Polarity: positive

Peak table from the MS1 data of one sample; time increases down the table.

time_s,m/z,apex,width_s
719,112.522,1.8e1,32
720,110.023,3.0e1,41
720,356.143,1.7e1,4
721,335.250,6.1e1,6
721,313.246,4.0e1,3
721,143.963,3.6e1,21
721,484.360,1.9e1,4
721,415.265,1.1e1,4
722,158.006,2.6e1,29
722,165.991,1.4e1,5
723,445.287,2.8e1,4
723,379.279,1.7e1,6
724,357.247,4.3e1,6
724,679.373,2.8e1,4
724,380.314,2.4e1,4
724,366.302,1.2e1,6
724,141.961,3.3e1,8
725,154.977,1.8e1,4
726,158.964,5.0e1,27
726,130.971,1.7e1,11
727,101.076,1.6e1,11
727,337.264,2.2e1,5
727,679.361,2.1e1,4
728,650.161,1.3e1,4
729,598.259,4.4e1,8
729,619.248,4.2e1,7
729,561.249,2.1e1,5
729,113.018,2.1e1,8
729,128.953,1.6e1,4
730,276.627,1.5e1,5
731,314.019,1.3e1,5
731,278.180,2.1e1,5
732,499.308,2.0e1,6
732,140.996,2.2e1,10
732,480.283,2.1e1,5
732,679.367,1.9e1,4
734,455.187,1.6e1,5
734,184.985,3.8e1,22
735,415.209,3.7e1,9
735,115.971,2.8e1,10
